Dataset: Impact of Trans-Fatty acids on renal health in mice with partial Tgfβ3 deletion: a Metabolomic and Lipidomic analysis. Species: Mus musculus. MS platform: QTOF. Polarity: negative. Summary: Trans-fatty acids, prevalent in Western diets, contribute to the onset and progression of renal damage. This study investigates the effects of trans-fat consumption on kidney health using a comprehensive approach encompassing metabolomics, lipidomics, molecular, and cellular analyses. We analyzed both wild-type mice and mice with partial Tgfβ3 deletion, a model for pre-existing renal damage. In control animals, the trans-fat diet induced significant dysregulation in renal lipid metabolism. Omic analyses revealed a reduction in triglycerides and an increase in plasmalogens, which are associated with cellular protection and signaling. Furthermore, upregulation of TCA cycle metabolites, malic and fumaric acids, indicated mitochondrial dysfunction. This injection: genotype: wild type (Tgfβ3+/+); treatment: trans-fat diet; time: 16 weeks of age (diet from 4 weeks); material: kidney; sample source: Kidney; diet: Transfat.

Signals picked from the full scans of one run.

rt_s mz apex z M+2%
884 891.436 2.3e3 - -
884 1053.460 1.9e3 1 -
884 988.544 1.3e3 - -
884 1121.444 1.2e3 - -
884 797.526 1.2e3 - -
885 1029.521 2.4e3 1 -
885 172.865 9.7e2 - -
886 998.505 2.3e3 - -
886 320.886 1.2e3 - -
886 864.568 9.9e2 - -
887 1000.511 1.3e3 1 69
887 964.547 1.0e3 - -
889 386.982 1.0e3 - -
890 816.574 1.6e3 1 -
890 267.934 1.3e3 - -
890 769.536 1.1e3 - -
892 936.435 1.5e3 1 -
893 858.491 1.8e3 - -
894 150.009 1.1e3 - -
895 867.435 3.2e3 - -
896 986.502 1.2e3 1 -
896 862.453 1.0e3 - -
897 853.460 1.1e3 - -
898 972.553 2.2e3 - -
898 840.581 2.1e3 1 -
898 999.523 1.3e3 - -
898 123.005 1.3e3 - -
898 180.899 1.2e3 - -
898 894.083 1.1e3 - -
898 164.931 1.0e3 - -
899 966.534 1.3e3 - -
899 808.586 1.2e3 - -
900 1014.532 2.5e3 1 -
900 100.953 1.6e3 - -
900 815.104 9.9e2 - -
901 802.610 3.4e3 - -
901 962.135 3.0e3 - -
901 912.565 1.2e3 - -
902 1050.500 2.0e3 1 52
903 1013.529 3.5e3 - -
903 700.523 2.6e3 1 -
903 973.555 1.4e3 - -
903 133.911 1.0e3 - -
904 981.523 3.5e3 - -
904 375.951 1.2e3 - -
904 150.962 1.1e3 - -
904 494.876 9.7e2 - -
905 281.007 3.0e3 - -
905 951.507 2.2e3 - -
905 923.628 1.9e3 1 -
905 666.067 1.0e3 - -
906 1018.494 1.5e3 1 62
907 966.104 1.9e3 1 -
907 821.556 1.4e3 1 -
907 965.133 1.4e3 - -
907 796.541 9.9e2 - -
908 967.535 1.5e3 - -
908 307.969 1.2e3 - -
909 940.547 1.7e3 1 -
909 882.609 1.2e3 - -
909 328.957 1.2e3 - -
909 340.984 1.2e3 - -
909 241.058 1.2e3 - -
909 769.544 9.7e2 - -
910 952.506 2.1e3 - -
910 745.555 1.8e3 - -
910 355.988 1.1e3 - -
910 444.973 1.0e3 - -
911 235.925 2.9e3 - -
911 243.890 1.2e3 - -
912 958.510 1.2e3 - -
912 263.866 1.1e3 - -
913 780.411 1.5e3 - -
913 1004.540 1.4e3 - -
913 985.450 1.2e3 - -
913 329.030 1.2e3 - -
913 430.009 1.1e3 - -
913 1140.760 9.8e2 - -
914 225.006 1.1e3 - -
914 474.192 1.0e3 - -
915 610.541 2.1e3 1 -
915 709.462 1.4e3 - -
915 751.458 1.2e3 - -
915 989.518 1.2e3 - -
915 92.902 9.7e2 - -
916 770.382 1.4e3 1 -
916 236.913 1.1e3 - -
916 225.917 1.1e3 - -
916 163.986 1.0e3 - -
916 922.467 9.8e2 - -
916 188.948 9.7e2 - -
917 320.886 1.1e3 - -
918 986.455 2.2e3 - -
918 987.471 1.3e3 1 -
918 797.533 1.2e3 - -
918 934.454 1.0e3 - -
919 1004.045 1.1e3 - -
921 908.503 2.6e3 1 -
921 955.544 1.5e3 - -
922 629.479 2.5e3 1 -
922 903.477 1.4e3 - -
923 1024.440 1.4e3 - -
923 934.504 1.1e3 - -
923 938.472 1.1e3 - -
923 953.510 1.0e3 - -
924 674.513 1.5e3 - -
924 144.943 1.3e3 - -
924 921.474 1.3e3 - -
925 1004.456 1.0e3 - -
926 935.465 2.5e3 - -
926 978.446 1.5e3 - -
926 941.471 1.4e3 1 -
926 281.950 1.2e3 - -
927 884.504 2.0e3 - -
927 901.503 1.2e3 - -
927 879.489 1.1e3 - -
927 1038.145 9.9e2 - -
928 936.468 3.0e3 1 -
929 1023.439 2.1e3 - -
929 962.449 1.8e3 1 -
929 878.507 1.3e3 - -
929 172.909 1.1e3 - -
930 150.009 1.0e3 - -
931 888.467 2.9e3 1 37
931 726.538 1.9e3 - -
931 431.978 1.5e3 - -
932 930.581 2.4e3 1 -
932 887.460 2.1e3 - -
932 980.937 1.6e3 - -
933 830.947 2.7e3 - -
934 1048.441 2.2e3 1 42
934 880.515 1.2e3 - -
934 961.445 1.1e3 - -
934 901.435 9.8e2 - -
934 327.184 9.8e2 - -
935 928.513 2.4e3 1 50
935 970.499 1.6e3 1 -
935 313.078 1.5e3 - -
935 983.461 1.3e3 - -
935 1026.454 1.3e3 - -
936 896.493 3.4e3 - -
936 911.563 3.3e3 - -
936 900.507 2.6e3 1 -
936 909.455 2.0e3 - -
936 902.440 1.7e3 - -
936 866.464 1.4e3 1 -
936 925.507 1.3e3 - -
936 965.484 1.2e3 - -
936 876.513 9.8e2 - -
937 914.528 3.0e3 1 23
937 1029.399 1.8e3 - -
937 473.283 1.8e3 1 -
937 864.512 1.7e3 1 -
937 303.233 1.7e3 - -
937 1060.405 1.1e3 1 -
938 943.487 2.3e3 1 -
938 953.475 2.0e3 1 -
938 299.027 1.5e3 - -
938 988.693 1.4e3 1 -
938 1097.383 1.4e3 1 -
939 916.467 2.6e3 - -
939 964.480 1.5e3 - -
939 1047.435 1.3e3 - -
939 727.457 1.1e3 - -
940 912.563 2.1e3 - -
940 1025.453 1.9e3 - -
940 1058.400 1.5e3 1 -
940 241.058 1.1e3 - -
940 941.480 1.0e3 - -
941 474.192 1.0e3 - -
941 283.264 1.0e3 - -
942 982.461 2.3e3 - -
942 746.383 1.7e3 1 47
942 756.411 1.4e3 - -
943 984.456 1.0e3 - -
944 442.973 1.4e3 - -
944 777.473 1.3e3 - -
944 1093.439 9.8e2 - -
945 736.528 2.1e3 1 -
945 331.983 1.3e3 - -
947 827.626 2.4e3 1 -
947 977.523 1.5e3 - -
947 990.560 1.2e3 - -
948 761.576 2.0e3 - -
948 1008.533 1.7e3 1 -
949 254.934 1.4e3 - -
950 833.599 2.9e3 - -
950 795.568 1.2e3 - -
951 871.571 2.1e3 - -
951 966.559 1.4e3 - -
951 1032.537 1.4e3 - -
952 1007.537 2.0e3 - -
953 976.520 2.2e3 - -
953 1014.708 1.8e3 - -
953 420.843 1.6e3 - -
954 636.556 2.3e3 1 -
954 1031.537 2.0e3 - -
954 735.475 1.3e3 - -
954 816.598 1.1e3 - -
954 890.118 1.1e3 - -
